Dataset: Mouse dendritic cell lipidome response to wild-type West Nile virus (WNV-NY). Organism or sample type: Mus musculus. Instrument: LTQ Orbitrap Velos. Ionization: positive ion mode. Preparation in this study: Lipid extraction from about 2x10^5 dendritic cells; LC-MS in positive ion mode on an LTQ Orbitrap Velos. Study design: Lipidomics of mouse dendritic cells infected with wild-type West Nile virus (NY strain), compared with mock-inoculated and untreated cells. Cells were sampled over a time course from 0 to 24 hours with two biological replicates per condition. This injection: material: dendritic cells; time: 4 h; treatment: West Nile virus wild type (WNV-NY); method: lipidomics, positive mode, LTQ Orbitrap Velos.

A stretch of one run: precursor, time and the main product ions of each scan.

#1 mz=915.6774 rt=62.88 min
mz=469.464, h=100 / mz=830.728, h=83 / mz=898.098, h=47 / mz=855.928, h=14 / mz=477.429, h=12 / mz=872.492, h=11 / mz=481.273, h=11 / mz=879.748, h=10 / mz=898.919, h=10 / mz=743.642, h=9 / mz=813.821, h=8 / mz=854.706, h=8 / mz=727.777, h=7 / mz=318.150, h=6.

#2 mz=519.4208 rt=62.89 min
mz=501.422, h=100 / mz=283.231, h=32 / mz=502.450, h=31 / mz=311.333, h=26 / mz=503.399, h=14 / mz=447.540, h=12 / mz=257.188, h=11 / mz=483.659, h=9 / mz=265.165, h=9 / mz=281.071, h=7 / mz=435.376, h=7 / mz=500.521, h=7 / mz=379.221, h=7 / mz=415.242, h=6.

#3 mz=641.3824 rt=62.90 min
mz=283.266, h=100 / mz=284.269, h=24 / mz=311.297, h=8 / mz=255.234, h=6 / mz=312.300, h=3 / mz=591.355, h=2 / mz=623.539, h=2 / mz=238.875, h=2.

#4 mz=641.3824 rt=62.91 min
mz=283.312, h=100 / mz=623.573, h=25 / mz=284.295, h=21 / mz=194.985, h=18 / mz=624.385, h=15 / mz=622.801, h=7 / mz=255.222, h=7 / mz=358.229, h=5 / mz=585.342, h=4 / mz=581.562, h=4 / mz=323.190, h=3 / mz=483.349, h=3 / mz=626.693, h=3 / mz=578.659, h=3.

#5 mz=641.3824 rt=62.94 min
mz=283.217, h=100 / mz=623.563, h=27 / mz=284.269, h=24 / mz=194.960, h=20 / mz=624.527, h=11 / mz=255.209, h=10 / mz=581.758, h=5 / mz=494.904, h=4 / mz=622.616, h=3 / mz=630.212, h=3 / mz=515.509, h=3 / mz=256.207, h=3 / mz=267.284, h=3 / mz=353.305, h=2.

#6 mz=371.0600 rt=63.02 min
mz=195.038, h=100 / mz=329.011, h=15 / mz=116.969, h=13 / mz=311.000, h=12 / mz=268.953, h=8 / mz=371.058, h=8 / mz=353.047, h=5 / mz=159.017, h=3 / mz=192.899, h=2 / mz=252.958, h=2.

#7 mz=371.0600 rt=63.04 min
mz=328.972, h=100 / mz=259.104, h=40 / mz=355.011, h=27 / mz=353.230, h=20 / mz=194.965, h=18 / mz=294.941, h=13 / mz=128.948, h=12 / mz=241.140, h=12 / mz=147.005, h=11 / mz=310.988, h=7 / mz=268.940, h=4 / mz=161.050, h=2 / mz=111.012, h=2 / mz=237.104, h=2.

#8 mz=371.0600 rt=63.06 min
mz=329.010, h=100 / mz=259.156, h=58 / mz=355.116, h=29 / mz=353.092, h=20 / mz=195.077, h=20 / mz=129.093, h=15 / mz=147.024, h=13 / mz=241.167, h=10 / mz=295.040, h=9 / mz=311.022, h=8 / mz=269.016, h=3 / mz=313.037, h=2 / mz=203.010, h=2.

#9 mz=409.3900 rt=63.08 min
mz=285.249, h=100 / mz=299.202, h=92 / mz=257.227, h=83 / mz=217.187, h=75 / mz=215.152, h=73 / mz=231.200, h=71 / mz=271.284, h=67 / mz=229.250, h=66 / mz=339.396, h=59 / mz=353.365, h=56 / mz=313.319, h=55 / mz=283.102, h=51 / mz=391.363, h=51 / mz=203.120, h=50.

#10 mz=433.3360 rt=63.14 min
mz=275.101, h=100 / mz=289.151, h=83 / mz=141.086, h=71 / mz=127.058, h=60 / mz=320.920, h=37 / mz=85.089, h=33 / mz=415.389, h=27 / mz=307.207, h=27 / mz=148.962, h=26 / mz=293.191, h=25 / mz=322.983, h=25 / mz=99.078, h=19 / mz=416.336, h=8 / mz=210.909, h=5.

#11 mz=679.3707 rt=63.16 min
mz=661.604, h=100 / mz=662.562, h=50 / mz=623.411, h=16 / mz=535.635, h=9 / mz=660.796, h=8 / mz=538.655, h=8 / mz=574.405, h=7 / mz=670.035, h=7 / mz=619.532, h=7 / mz=607.499, h=6 / mz=651.627, h=6 / mz=670.921, h=5 / mz=549.426, h=5 / mz=634.583, h=5.

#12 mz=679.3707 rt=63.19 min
mz=661.624, h=100 / mz=662.519, h=88 / mz=623.407, h=23 / mz=619.431, h=22 / mz=485.480, h=21 / mz=660.925, h=20 / mz=607.621, h=17 / mz=453.282, h=15 / mz=605.529, h=15 / mz=633.564, h=15 / mz=603.020, h=14 / mz=663.309, h=13 / mz=565.615, h=10 / mz=449.900, h=10.

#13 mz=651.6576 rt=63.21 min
mz=593.594, h=100 / mz=607.492, h=34 / mz=633.543, h=28 / mz=635.488, h=26 / mz=634.430, h=13 / mz=350.373, h=10 / mz=594.401, h=8 / mz=595.772, h=8 / mz=606.454, h=6 / mz=553.488, h=6 / mz=591.226, h=6 / mz=572.959, h=5 / mz=441.461, h=5 / mz=644.025, h=5.

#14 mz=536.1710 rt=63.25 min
mz=299.065, h=100 / mz=149.046, h=48 / mz=415.041, h=48 / mz=281.054, h=46 / mz=167.057, h=20 / mz=344.979, h=20 / mz=359.032, h=17 / mz=221.086, h=10 / mz=223.066, h=10 / mz=239.097, h=8 / mz=341.021, h=6 / mz=308.297, h=6 / mz=254.251, h=5 / mz=503.112, h=4.

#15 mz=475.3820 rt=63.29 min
mz=457.385, h=100 / mz=303.100, h=90 / mz=148.977, h=77 / mz=289.208, h=70 / mz=425.466, h=56 / mz=317.251, h=48 / mz=155.133, h=41 / mz=141.114, h=41 / mz=307.253, h=40 / mz=169.077, h=34 / mz=321.244, h=32 / mz=99.136, h=28 / mz=335.235, h=23 / mz=85.118, h=20.

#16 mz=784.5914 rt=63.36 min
mz=183.983, h=100 / mz=767.660, h=8 / mz=766.620, h=5 / mz=725.605, h=4 / mz=749.605, h=2.

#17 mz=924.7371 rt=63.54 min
mz=896.882, h=100 / mz=906.998, h=50 / mz=794.358, h=45 / mz=736.568, h=44 / mz=667.455, h=44 / mz=727.866, h=42 / mz=449.465, h=40 / mz=870.616, h=34 / mz=483.677, h=32 / mz=311.349, h=31 / mz=295.216, h=30 / mz=730.702, h=30 / mz=670.864, h=29 / mz=711.162, h=29.

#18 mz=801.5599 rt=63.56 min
mz=219.139, h=100 / mz=783.857, h=32 / mz=784.626, h=32 / mz=783.024, h=10 / mz=728.271, h=9 / mz=203.164, h=7 / mz=741.643, h=6 / mz=755.658, h=5 / mz=715.297, h=4 / mz=766.058, h=4 / mz=613.529, h=4 / mz=748.750, h=4 / mz=672.392, h=3 / mz=545.622, h=3.

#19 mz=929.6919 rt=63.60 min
mz=469.519, h=100 / mz=912.590, h=86 / mz=483.388, h=74 / mz=872.813, h=68 / mz=701.423, h=66 / mz=815.587, h=52 / mz=856.759, h=43 / mz=840.557, h=41 / mz=870.195, h=39 / mz=829.968, h=38 / mz=818.558, h=38 / mz=811.807, h=34 / mz=559.184, h=28 / mz=768.718, h=24.

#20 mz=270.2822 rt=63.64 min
mz=158.099, h=100 / mz=252.153, h=27 / mz=228.088, h=4 / mz=242.061, h=3 / mz=160.156, h=2 / mz=86.104, h=2 / mz=128.000, h=2.

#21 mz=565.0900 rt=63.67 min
mz=310.313, h=100 / mz=282.282, h=96 / mz=299.309, h=92 / mz=327.340, h=88 / mz=281.298, h=40 / mz=309.330, h=36 / mz=547.504, h=3 / mz=271.209, h=3 / mz=551.254, h=3 / mz=95.087, h=3 / mz=279.115, h=2 / mz=258.987, h=2.

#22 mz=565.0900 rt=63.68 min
mz=309.341, h=100 / mz=281.268, h=73 / mz=547.590, h=36 / mz=327.337, h=33 / mz=282.263, h=25 / mz=509.286, h=20 / mz=299.288, h=19 / mz=310.263, h=17 / mz=371.119, h=11 / mz=546.587, h=7 / mz=548.386, h=6 / mz=425.295, h=3 / mz=271.235, h=3 / mz=283.097, h=3.

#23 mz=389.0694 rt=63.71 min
mz=95.086, h=100 / mz=109.102, h=96 / mz=296.336, h=94 / mz=91.055, h=69 / mz=123.118, h=66 / mz=107.086, h=61 / mz=148.950, h=52 / mz=386.445, h=48 / mz=366.135, h=48 / mz=357.122, h=47 / mz=328.359, h=47 / mz=149.136, h=47 / mz=121.987, h=46.

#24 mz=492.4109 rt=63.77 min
mz=149.024, h=100 / mz=228.236, h=67 / mz=428.930, h=43 / mz=374.140, h=38 / mz=465.085, h=38 / mz=153.153, h=37 / mz=269.785, h=37 / mz=449.810, h=36 / mz=174.978, h=34 / mz=324.373, h=34 / mz=203.918, h=34 / mz=111.090, h=33 / mz=145.081, h=32 / mz=156.018, h=30.

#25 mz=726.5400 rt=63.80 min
mz=365.280, h=100 / mz=364.290, h=79 / mz=366.300, h=58 / mz=585.576, h=39 / mz=708.556, h=36 / mz=362.293, h=33 / mz=363.309, h=25 / mz=361.258, h=23 / mz=709.608, h=6 / mz=390.349, h=4 / mz=352.417, h=4.

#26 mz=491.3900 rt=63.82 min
mz=473.372, h=100 / mz=455.013, h=38 / mz=379.325, h=18 / mz=474.563, h=14 / mz=441.741, h=11 / mz=453.120, h=11 / mz=221.167, h=11 / mz=333.216, h=11 / mz=265.330, h=11 / mz=351.330, h=11 / mz=295.151, h=9 / mz=195.123, h=9 / mz=403.304, h=8 / mz=456.009, h=7.

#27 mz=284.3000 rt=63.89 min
mz=267.256, h=100 / mz=256.254, h=74 / mz=158.123, h=60 / mz=249.224, h=49 / mz=266.223, h=30 / mz=223.011, h=9 / mz=170.201, h=8 / mz=186.239, h=8 / mz=242.074, h=8 / mz=248.242, h=6 / mz=133.914, h=6 / mz=224.168, h=6 / mz=228.287, h=5 / mz=111.125, h=5.

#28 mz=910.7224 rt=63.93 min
mz=283.252, h=100 / mz=892.912, h=43 / mz=867.739, h=39 / mz=893.646, h=32 / mz=490.700, h=27 / mz=855.033, h=24 / mz=627.522, h=24 / mz=707.652, h=22 / mz=255.163, h=21 / mz=850.560, h=20 / mz=573.334, h=19 / mz=597.669, h=18 / mz=525.411, h=18 / mz=608.590, h=18.

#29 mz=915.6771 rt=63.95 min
mz=469.378, h=100 / mz=897.907, h=34 / mz=855.699, h=19 / mz=555.528, h=16 / mz=679.780, h=14 / mz=757.675, h=12 / mz=446.333, h=11 / mz=725.517, h=10 / mz=607.262, h=9 / mz=853.558, h=9 / mz=317.355, h=9 / mz=236.153, h=9 / mz=308.259, h=8 / mz=870.801, h=8.

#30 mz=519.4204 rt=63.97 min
mz=501.533, h=100 / mz=502.422, h=34 / mz=461.513, h=17 / mz=459.387, h=16 / mz=503.317, h=15 / mz=453.549, h=15 / mz=473.463, h=12 / mz=318.199, h=10 / mz=151.168, h=9 / mz=281.189, h=9 / mz=255.213, h=9 / mz=451.276, h=8 / mz=333.408, h=8 / mz=249.158, h=8.

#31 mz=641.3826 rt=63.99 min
mz=283.277, h=100 / mz=311.307, h=22 / mz=284.276, h=20 / mz=195.077, h=18 / mz=623.505, h=18 / mz=255.314, h=10 / mz=624.531, h=9 / mz=622.623, h=7 / mz=312.386, h=7 / mz=521.713, h=3 / mz=583.602, h=3 / mz=599.478, h=3 / mz=585.454, h=3 / mz=582.707, h=2.

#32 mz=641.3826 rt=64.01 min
mz=283.225, h=100 / mz=623.657, h=23 / mz=284.243, h=17 / mz=311.251, h=15 / mz=194.943, h=14 / mz=255.203, h=14 / mz=624.522, h=11 / mz=622.603, h=5 / mz=312.347, h=4 / mz=611.113, h=3 / mz=578.270, h=2 / mz=583.448, h=2 / mz=614.700, h=2 / mz=597.373, h=2.

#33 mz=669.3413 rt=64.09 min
mz=652.201, h=100 / mz=295.243, h=87 / mz=339.998, h=26 / mz=277.265, h=11 / mz=650.908, h=9 / mz=311.349, h=9 / mz=283.326, h=5 / mz=624.409, h=3 / mz=310.319, h=3 / mz=653.009, h=3 / mz=284.295, h=2 / mz=309.320, h=2.

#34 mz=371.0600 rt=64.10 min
mz=195.038, h=100 / mz=329.010, h=14 / mz=116.969, h=13 / mz=311.000, h=11 / mz=268.952, h=8 / mz=371.058, h=7 / mz=353.047, h=4 / mz=159.016, h=3 / mz=118.985, h=2.

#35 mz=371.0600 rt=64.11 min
mz=328.973, h=100 / mz=259.135, h=34 / mz=355.078, h=24 / mz=352.969, h=18 / mz=194.973, h=18 / mz=128.986, h=12 / mz=146.946, h=10 / mz=241.216, h=9 / mz=310.948, h=8 / mz=295.020, h=7 / mz=268.974, h=3 / mz=329.977, h=3 / mz=203.117, h=2 / mz=237.112, h=2.

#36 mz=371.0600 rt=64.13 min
mz=328.984, h=100 / mz=259.143, h=41 / mz=355.037, h=23 / mz=353.095, h=20 / mz=194.994, h=19 / mz=128.973, h=11 / mz=147.022, h=10 / mz=310.930, h=9 / mz=241.248, h=9 / mz=295.004, h=8 / mz=268.764, h=5 / mz=111.018, h=3 / mz=237.044, h=3 / mz=161.066, h=2.

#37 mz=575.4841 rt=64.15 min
mz=557.592, h=100 / mz=558.695, h=46 / mz=282.305, h=20 / mz=294.282, h=20 / mz=337.394, h=10 / mz=339.213, h=9 / mz=546.707, h=9 / mz=517.341, h=8 / mz=323.269, h=8 / mz=539.402, h=7 / mz=293.268, h=7 / mz=540.131, h=7 / mz=501.504, h=7 / mz=515.469, h=7.

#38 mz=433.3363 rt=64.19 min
mz=275.044, h=100 / mz=289.136, h=89 / mz=127.059, h=71 / mz=141.022, h=65 / mz=307.119, h=26 / mz=293.166, h=23 / mz=99.061, h=19 / mz=320.908, h=19 / mz=149.042, h=18 / mz=415.301, h=18 / mz=322.882, h=13 / mz=416.229, h=13 / mz=377.160, h=4 / mz=303.217, h=3.

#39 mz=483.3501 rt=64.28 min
mz=465.459, h=100 / mz=466.401, h=21 / mz=329.157, h=19 / mz=343.237, h=13 / mz=244.261, h=12 / mz=365.273, h=5 / mz=424.455, h=4 / mz=357.326, h=4 / mz=455.359, h=4 / mz=440.394, h=4 / mz=401.321, h=4 / mz=408.451, h=4 / mz=111.138, h=4 / mz=137.178, h=3.

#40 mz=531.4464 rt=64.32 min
mz=149.025, h=100 / mz=105.002, h=37 / mz=300.913, h=11 / mz=267.091, h=10 / mz=301.913, h=9 / mz=167.035, h=7 / mz=356.933, h=6 / mz=111.119, h=5 / mz=283.089, h=5 / mz=148.992, h=4 / mz=489.895, h=4 / mz=271.049, h=4 / mz=274.849, h=4 / mz=283.268, h=4.

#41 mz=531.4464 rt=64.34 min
mz=349.186, h=100 / mz=331.175, h=43 / mz=513.386, h=33 / mz=183.195, h=30 / mz=113.044, h=19 / mz=127.079, h=18 / mz=514.438, h=13 / mz=390.334, h=8 / mz=148.976, h=8 / mz=167.067, h=8 / mz=345.210, h=6 / mz=335.180, h=6 / mz=495.491, h=5 / mz=419.215, h=4.

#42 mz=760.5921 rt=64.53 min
mz=184.004, h=100 / mz=314.322, h=6 / mz=742.728, h=2.

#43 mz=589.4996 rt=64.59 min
mz=571.576, h=100 / mz=531.535, h=31 / mz=572.563, h=21 / mz=305.366, h=16 / mz=545.470, h=14 / mz=306.232, h=13 / mz=393.453, h=13 / mz=533.416, h=12 / mz=153.096, h=10 / mz=324.159, h=10 / mz=529.204, h=10 / mz=278.333, h=9 / mz=283.213, h=9 / mz=333.355, h=9.

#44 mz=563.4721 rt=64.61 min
mz=293.137, h=100 / mz=507.449, h=62 / mz=237.091, h=54 / mz=209.082, h=5 / mz=545.501, h=5 / mz=281.018, h=4 / mz=265.261, h=2.

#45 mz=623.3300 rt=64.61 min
mz=417.163, h=100 / mz=117.011, h=49 / mz=623.327, h=40 / mz=361.100, h=40 / mz=353.191, h=21 / mz=387.152, h=20 / mz=323.180, h=11 / mz=331.089, h=10 / mz=371.201, h=9 / mz=165.033, h=9 / mz=215.085, h=8 / mz=147.022, h=8 / mz=211.053, h=4 / mz=229.006, h=3.

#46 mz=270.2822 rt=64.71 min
mz=158.176, h=100 / mz=252.235, h=16 / mz=253.310, h=5 / mz=242.212, h=4 / mz=238.209, h=4 / mz=225.186, h=3 / mz=230.182, h=3 / mz=235.238, h=3 / mz=212.209, h=3 / mz=194.175, h=2.

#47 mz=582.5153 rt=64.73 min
mz=526.320, h=100 / mz=565.472, h=84 / mz=564.623, h=69 / mz=311.345, h=52 / mz=525.310, h=19 / mz=546.560, h=17 / mz=421.247, h=16 / mz=547.522, h=16 / mz=573.525, h=13 / mz=399.047, h=13 / mz=313.291, h=13 / mz=466.515, h=12 / mz=455.703, h=11 / mz=312.177, h=10.

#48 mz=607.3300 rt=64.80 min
mz=607.327, h=100 / mz=280.120, h=16 / mz=279.117, h=13 / mz=281.123, h=8 / mz=495.199, h=4 / mz=551.264, h=4 / mz=298.131, h=3 / mz=336.183, h=3 / mz=297.128, h=2 / mz=223.053, h=2 / mz=337.186, h=2 / mz=299.134, h=2 / mz=494.197, h=2 / mz=354.195, h=2.

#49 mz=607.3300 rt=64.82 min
mz=551.271, h=100 / mz=336.128, h=58 / mz=337.135, h=47 / mz=280.062, h=35 / mz=335.142, h=33 / mz=550.231, h=32 / mz=279.038, h=28 / mz=495.189, h=27 / mz=272.161, h=26 / mz=494.177, h=21 / mz=273.161, h=19 / mz=271.164, h=18 / mz=298.083, h=16 / mz=281.069, h=15.

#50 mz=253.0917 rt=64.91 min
mz=195.026, h=100 / mz=235.236, h=77 / mz=211.044, h=61 / mz=193.022, h=54 / mz=197.236, h=20 / mz=221.137, h=11 / mz=169.013, h=10 / mz=177.016, h=8 / mz=225.021, h=8 / mz=179.107, h=6 / mz=236.051, h=6 / mz=151.133, h=5 / mz=98.990, h=5 / mz=211.985, h=5.

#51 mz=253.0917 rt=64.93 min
mz=194.995, h=100 / mz=235.110, h=80 / mz=192.995, h=74 / mz=210.943, h=63 / mz=207.149, h=23 / mz=177.122, h=20 / mz=221.229, h=17 / mz=175.008, h=14 / mz=197.114, h=14 / mz=225.060, h=11 / mz=137.107, h=6 / mz=151.108, h=5 / mz=179.036, h=4 / mz=236.096, h=3.

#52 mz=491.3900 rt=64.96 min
mz=473.496, h=100 / mz=281.249, h=31 / mz=441.495, h=31 / mz=280.301, h=24 / mz=228.218, h=20 / mz=474.480, h=13 / mz=263.241, h=12 / mz=454.898, h=11 / mz=264.234, h=10 / mz=379.328, h=9 / mz=431.368, h=8 / mz=453.088, h=8 / mz=482.921, h=8 / mz=361.295, h=5.

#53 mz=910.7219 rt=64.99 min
mz=892.758, h=100 / mz=875.682, h=47 / mz=799.580, h=34 / mz=655.591, h=27 / mz=673.641, h=21 / mz=550.563, h=20 / mz=813.480, h=19 / mz=283.281, h=18 / mz=567.389, h=17 / mz=580.926, h=16 / mz=850.740, h=16 / mz=864.815, h=15 / mz=273.091, h=15 / mz=282.259, h=15.

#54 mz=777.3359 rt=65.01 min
mz=391.292, h=100 / mz=390.253, h=93 / mz=759.618, h=85 / mz=760.413, h=84 / mz=387.350, h=53 / mz=388.406, h=52 / mz=758.743, h=46 / mz=392.228, h=39 / mz=364.281, h=39 / mz=733.456, h=37 / mz=393.422, h=24 / mz=717.186, h=20 / mz=414.349, h=18 / mz=592.503, h=18.

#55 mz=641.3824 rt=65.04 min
mz=283.266, h=100 / mz=284.269, h=25 / mz=255.234, h=14 / mz=311.297, h=11 / mz=312.301, h=5 / mz=458.138, h=4 / mz=462.761, h=4 / mz=451.229, h=4 / mz=100.016, h=4 / mz=93.953, h=4 / mz=194.193, h=3 / mz=261.714, h=3 / mz=139.824, h=3 / mz=132.016, h=3.

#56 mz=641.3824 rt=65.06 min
mz=283.330, h=100 / mz=623.645, h=59 / mz=195.084, h=53 / mz=624.543, h=40 / mz=284.292, h=28 / mz=311.271, h=22 / mz=430.500, h=12 / mz=585.777, h=8 / mz=622.460, h=8 / mz=581.412, h=7 / mz=409.378, h=7 / mz=389.377, h=7 / mz=371.275, h=7 / mz=435.360, h=7.

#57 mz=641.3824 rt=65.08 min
mz=283.206, h=100 / mz=623.574, h=62 / mz=194.980, h=59 / mz=624.469, h=30 / mz=622.857, h=26 / mz=311.296, h=20 / mz=312.254, h=12 / mz=583.506, h=11 / mz=255.184, h=9 / mz=483.372, h=9 / mz=625.284, h=7 / mz=225.230, h=7 / mz=447.429, h=7 / mz=434.369, h=7.

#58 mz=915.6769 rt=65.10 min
mz=897.890, h=100 / mz=469.299, h=82 / mz=631.524, h=32 / mz=855.776, h=31 / mz=782.730, h=30 / mz=873.710, h=24 / mz=763.469, h=22 / mz=513.207, h=20 / mz=672.589, h=19 / mz=577.729, h=17 / mz=278.325, h=17 / mz=433.214, h=16 / mz=711.571, h=15 / mz=615.573, h=15.

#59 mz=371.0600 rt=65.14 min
mz=195.038, h=100 / mz=329.011, h=15 / mz=116.969, h=13 / mz=311.000, h=11 / mz=268.953, h=8 / mz=371.058, h=8 / mz=353.047, h=4 / mz=159.017, h=3 / mz=192.900, h=2.

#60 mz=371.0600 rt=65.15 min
mz=328.954, h=100 / mz=259.131, h=36 / mz=355.036, h=29 / mz=352.968, h=22 / mz=195.004, h=20 / mz=129.034, h=12 / mz=241.114, h=10 / mz=310.944, h=9 / mz=147.018, h=9 / mz=295.032, h=9 / mz=268.995, h=3 / mz=237.023, h=2 / mz=313.063, h=2 / mz=161.077, h=2.
